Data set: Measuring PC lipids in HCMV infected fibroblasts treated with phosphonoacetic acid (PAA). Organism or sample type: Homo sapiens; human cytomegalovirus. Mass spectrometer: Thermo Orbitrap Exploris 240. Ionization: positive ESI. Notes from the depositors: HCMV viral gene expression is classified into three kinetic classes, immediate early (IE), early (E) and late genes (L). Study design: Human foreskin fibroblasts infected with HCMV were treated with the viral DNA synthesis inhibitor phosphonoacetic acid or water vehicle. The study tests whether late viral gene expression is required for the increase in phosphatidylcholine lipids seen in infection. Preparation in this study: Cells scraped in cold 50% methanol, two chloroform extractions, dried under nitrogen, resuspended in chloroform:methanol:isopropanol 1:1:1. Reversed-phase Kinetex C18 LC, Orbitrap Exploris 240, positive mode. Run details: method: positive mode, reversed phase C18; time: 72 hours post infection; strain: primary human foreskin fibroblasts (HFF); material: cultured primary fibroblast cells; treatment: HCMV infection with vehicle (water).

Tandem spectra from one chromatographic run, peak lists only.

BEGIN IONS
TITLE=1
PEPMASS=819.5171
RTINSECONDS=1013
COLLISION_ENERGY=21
690.7573 999
282.7342 931
717.8851 910
100.8550 907
481.8482 893
107.8971 880
200.9776 845
318.1307 779
END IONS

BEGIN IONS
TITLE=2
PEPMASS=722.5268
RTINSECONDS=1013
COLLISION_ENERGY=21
722.5262 999
663.4517 313
607.3891 261
551.3276 215
203.0850 164
495.2655 106
219.9068 29
214.9637 29
274.2967 24
END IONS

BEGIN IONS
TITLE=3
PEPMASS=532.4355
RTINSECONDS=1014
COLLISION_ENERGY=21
142.1225 999
158.8331 209
108.9840 204
236.9364 192
END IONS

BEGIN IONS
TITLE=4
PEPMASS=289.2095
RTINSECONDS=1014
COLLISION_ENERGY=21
88.1121 999
99.0523 106
203.9530 101
55.9400 100
88.0326 95
93.0852 90
END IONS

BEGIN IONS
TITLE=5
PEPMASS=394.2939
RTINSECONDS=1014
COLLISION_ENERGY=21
209.1178 999
150.0265 801
394.2992 661
71.0857 627
149.0233 531
288.2672 450
123.8940 441
77.1089 412
233.8515 381
END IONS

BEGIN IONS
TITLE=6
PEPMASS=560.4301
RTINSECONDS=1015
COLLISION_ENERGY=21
170.1538 999
234.8055 451
476.4020 414
423.7384 404
321.1844 402
98.1209 394
88.1123 390
261.3042 389
371.2542 376
63.0509 367
END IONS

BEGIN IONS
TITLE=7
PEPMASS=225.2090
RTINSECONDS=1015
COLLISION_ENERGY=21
102.1276 999
100.1121 742
88.1121 184
143.1178 90
END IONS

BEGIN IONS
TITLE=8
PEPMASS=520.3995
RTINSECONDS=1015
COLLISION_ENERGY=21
102.1274 999
110.9226 923
401.2253 838
71.9747 774
261.2103 699
END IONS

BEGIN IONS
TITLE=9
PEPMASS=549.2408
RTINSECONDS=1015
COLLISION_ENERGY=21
413.2662 999
513.2109 549
180.7880 452
450.2713 450
142.0829 450
68.9631 448
312.3038 418
343.1048 416
70.9447 410
75.0958 409
83.0297 404
END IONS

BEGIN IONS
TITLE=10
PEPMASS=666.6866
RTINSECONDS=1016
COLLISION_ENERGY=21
102.1276 999
666.6870 321
565.5630 111
553.3357 96
554.3375 93
497.2729 73
278.2802 69
352.8689 65
370.2049 64
176.0756 63
618.1637 59
588.7255 58
125.9534 57
175.8246 56
322.0358 55
END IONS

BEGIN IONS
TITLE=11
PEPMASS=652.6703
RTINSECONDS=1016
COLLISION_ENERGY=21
88.1120 999
652.6718 329
565.5668 159
610.9130 70
560.7835 68
72.0238 63
102.9264 59
142.0656 55
277.3322 54
END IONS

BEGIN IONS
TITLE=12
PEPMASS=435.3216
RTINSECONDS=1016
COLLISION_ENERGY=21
435.3254 999
348.0461 330
67.0635 302
123.9280 280
157.1792 279
227.7573 277
255.2436 273
59.9468 272
275.9669 269
67.0259 248
END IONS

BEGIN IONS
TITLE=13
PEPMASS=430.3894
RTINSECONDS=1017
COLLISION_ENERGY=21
158.9640 999
430.3887 132
60.0808 124
64.9774 92
161.8611 55
290.0959 50
167.8619 50
317.6777 49
121.9710 46
77.9576 42
END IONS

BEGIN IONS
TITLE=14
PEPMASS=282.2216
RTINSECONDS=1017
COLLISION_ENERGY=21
282.2216 999
251.8532 38
61.9949 37
END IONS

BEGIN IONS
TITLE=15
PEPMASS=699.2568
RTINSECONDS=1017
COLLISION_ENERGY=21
699.2560 999
102.1278 340
680.6949 303
685.6282 296
222.0835 284
436.7643 263
660.0186 261
123.1667 254
239.0947 254
197.8366 252
342.7606 245
83.1014 242
308.6921 241
329.6659 236
656.3677 231
336.9389 230
350.2934 230
301.3142 225
END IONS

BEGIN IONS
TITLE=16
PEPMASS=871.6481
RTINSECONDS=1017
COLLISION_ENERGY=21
209.2010 999
241.1608 137
761.4969 130
106.0536 118
394.8956 116
672.7623 114
267.1098 104
END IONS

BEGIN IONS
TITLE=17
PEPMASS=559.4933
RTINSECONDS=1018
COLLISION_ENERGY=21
517.4468 999
255.0546 579
475.3991 509
END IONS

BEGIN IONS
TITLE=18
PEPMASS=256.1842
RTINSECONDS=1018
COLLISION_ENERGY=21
256.1838 999
194.0091 46
125.1074 7
END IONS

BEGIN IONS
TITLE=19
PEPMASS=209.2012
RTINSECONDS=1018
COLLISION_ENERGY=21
209.2011 999
149.0233 42
167.0338 6
END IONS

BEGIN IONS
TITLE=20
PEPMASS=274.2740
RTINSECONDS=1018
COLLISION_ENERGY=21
274.2739 999
201.7709 54
247.2533 53
70.0658 44
END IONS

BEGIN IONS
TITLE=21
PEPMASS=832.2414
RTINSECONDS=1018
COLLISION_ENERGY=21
832.2373 999
355.0697 556
299.0612 135
170.1904 117
221.0844 89
281.0511 81
415.0367 76
530.2278 74
385.2176 67
111.0385 61
END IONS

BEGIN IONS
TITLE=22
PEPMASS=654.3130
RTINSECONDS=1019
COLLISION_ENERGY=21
88.1120 999
89.1155 370
256.2879 238
141.9220 230
217.0796 213
496.9262 212
148.1432 209
155.9688 190
144.0335 187
208.2382 176
END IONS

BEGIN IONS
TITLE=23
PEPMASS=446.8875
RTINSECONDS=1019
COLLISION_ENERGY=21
174.9380 999
149.0234 952
443.7542 484
95.0387 453
END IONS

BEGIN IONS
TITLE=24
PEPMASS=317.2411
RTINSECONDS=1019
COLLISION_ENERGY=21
102.1277 999
170.8675 84
133.9057 82
135.9427 80
139.8266 79
254.2118 72
END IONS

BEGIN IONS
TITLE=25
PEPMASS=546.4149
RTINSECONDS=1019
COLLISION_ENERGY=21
156.1383 999
62.0144 355
511.0429 337
463.5180 297
119.8483 283
444.9129 267
159.8216 253
END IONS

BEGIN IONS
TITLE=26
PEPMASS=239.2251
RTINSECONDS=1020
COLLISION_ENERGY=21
102.1277 999
223.8494 85
161.2059 81
165.8841 78
64.9082 70
185.9345 69
END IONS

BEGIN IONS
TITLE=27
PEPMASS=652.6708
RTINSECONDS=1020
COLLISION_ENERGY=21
88.1121 999
89.1154 212
566.5706 182
548.8348 172
471.8403 170
END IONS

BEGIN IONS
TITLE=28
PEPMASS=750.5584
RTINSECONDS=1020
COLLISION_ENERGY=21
88.1120 999
750.5579 561
END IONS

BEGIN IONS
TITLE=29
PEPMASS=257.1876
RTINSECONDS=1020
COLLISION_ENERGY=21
257.1875 999
195.0124 33
236.1191 11
196.0058 10
234.9435 9
80.0419 9
141.9518 9
100.9074 9
189.9468 9
END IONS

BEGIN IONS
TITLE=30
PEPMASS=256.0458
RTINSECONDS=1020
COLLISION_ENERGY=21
256.0462 999
194.0094 654
125.1074 111
END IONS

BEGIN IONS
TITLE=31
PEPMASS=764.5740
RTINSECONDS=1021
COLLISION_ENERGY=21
102.1276 999
764.5740 374
END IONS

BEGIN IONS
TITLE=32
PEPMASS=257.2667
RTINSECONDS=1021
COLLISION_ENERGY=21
257.2668 999
195.0123 34
196.0059 13
113.9809 10
88.0757 9
70.9508 8
END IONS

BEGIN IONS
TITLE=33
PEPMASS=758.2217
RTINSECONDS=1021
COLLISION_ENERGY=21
758.2208 999
299.0617 271
415.0362 162
429.0878 153
281.0511 144
355.0707 132
359.0287 127
503.1066 114
149.0451 107
341.0184 84
221.0841 79
239.0953 66
184.0737 61
202.0656 47
225.0425 44
396.8555 40
325.7243 36
566.3524 36
471.0902 36
509.8466 33
179.1834 33
185.8661 32
104.8739 32
97.0410 29
END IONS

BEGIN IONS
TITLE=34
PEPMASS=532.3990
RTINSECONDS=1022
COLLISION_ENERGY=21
142.1225 999
512.2980 268
154.9693 231
383.7805 227
105.0519 225
234.2834 189
END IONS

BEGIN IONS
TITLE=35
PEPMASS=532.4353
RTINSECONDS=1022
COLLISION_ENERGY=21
142.1228 999
102.7914 303
64.9776 264
57.8053 258
75.7996 255
335.9276 251
71.6069 240
139.7610 239
169.5001 234
86.8281 230
END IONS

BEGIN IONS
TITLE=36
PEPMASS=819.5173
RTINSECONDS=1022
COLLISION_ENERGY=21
156.1747 999
377.4463 441
125.0597 427
157.9333 426
111.9365 420
223.9915 415
654.0027 404
433.9246 402
101.1208 393
439.6738 372
END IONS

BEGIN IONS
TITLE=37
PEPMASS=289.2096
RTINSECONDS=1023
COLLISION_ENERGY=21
88.1121 999
142.1173 121
77.9998 109
264.7228 105
208.8020 99
225.2778 97
59.9169 95
85.9564 90
89.0332 90
68.8906 89
END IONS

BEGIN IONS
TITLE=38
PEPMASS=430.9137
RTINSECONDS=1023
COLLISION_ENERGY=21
158.9640 999
430.9146 218
60.0809 162
64.9775 97
110.9353 46
192.8445 45
57.0540 41
END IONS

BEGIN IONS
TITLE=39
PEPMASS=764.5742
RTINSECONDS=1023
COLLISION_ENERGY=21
102.1277 999
103.1309 210
237.2437 131
198.0626 122
689.5596 113
END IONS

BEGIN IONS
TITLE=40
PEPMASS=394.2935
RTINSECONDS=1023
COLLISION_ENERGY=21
209.1174 999
150.0266 774
149.0231 691
394.2990 565
151.0284 397
355.8049 369
341.3112 350
232.7684 349
299.1372 346
268.7596 334
END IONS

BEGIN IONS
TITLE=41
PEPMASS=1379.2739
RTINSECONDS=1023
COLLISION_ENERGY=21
930.7841 999
209.5870 825
715.6746 772
165.7933 754
200.7199 714
265.6967 713
END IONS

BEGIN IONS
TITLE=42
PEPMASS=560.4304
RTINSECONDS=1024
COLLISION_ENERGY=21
170.1540 999
518.4523 450
94.6359 407
439.6039 403
68.2990 372
108.0537 372
65.6699 369
419.5597 367
71.4931 366
70.3455 357
78.7885 348
118.4931 348
END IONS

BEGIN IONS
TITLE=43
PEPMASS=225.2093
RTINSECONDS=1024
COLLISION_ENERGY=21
102.1277 999
100.1121 891
88.1120 123
163.9469 76
END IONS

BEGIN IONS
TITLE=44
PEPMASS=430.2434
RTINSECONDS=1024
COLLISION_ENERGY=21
158.9641 999
430.2429 754
60.0809 161
360.0287 90
102.9797 62
END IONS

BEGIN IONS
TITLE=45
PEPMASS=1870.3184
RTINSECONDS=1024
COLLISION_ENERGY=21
1660.4802 999
987.6177 984
249.0121 962
160.6583 947
END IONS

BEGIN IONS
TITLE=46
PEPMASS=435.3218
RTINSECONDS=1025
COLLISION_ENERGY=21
435.3252 999
109.1020 267
60.0706 261
237.2805 239
268.0139 238
231.0933 231
266.1996 218
END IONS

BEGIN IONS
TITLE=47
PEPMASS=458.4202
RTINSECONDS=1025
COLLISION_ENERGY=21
53.0610 999
411.6676 953
88.1122 945
134.8642 852
END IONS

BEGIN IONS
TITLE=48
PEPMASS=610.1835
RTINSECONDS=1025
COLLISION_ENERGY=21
610.1852 999
355.0696 872
537.5345 189
74.0963 172
299.0621 170
281.0517 163
415.1307 123
239.0954 123
476.4010 122
408.7425 116
497.2719 115
327.3962 114
489.3787 110
250.8057 109
160.8246 102
END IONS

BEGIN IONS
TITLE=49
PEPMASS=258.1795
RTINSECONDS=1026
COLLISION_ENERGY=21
258.1788 999
196.0050 96
210.2388 33
191.2197 31
58.9904 30
END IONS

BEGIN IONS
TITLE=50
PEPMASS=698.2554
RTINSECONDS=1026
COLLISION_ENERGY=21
698.2556 999
221.0842 556
295.1031 340
107.9667 328
639.3295 323
239.0949 320
230.2119 320
253.9368 284
488.4563 273
432.8915 261
351.7231 254
END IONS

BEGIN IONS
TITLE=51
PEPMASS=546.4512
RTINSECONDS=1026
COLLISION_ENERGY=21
156.1385 999
84.8668 366
102.0679 360
336.8052 359
526.3524 354
487.4323 338
414.3348 312
142.8876 299
END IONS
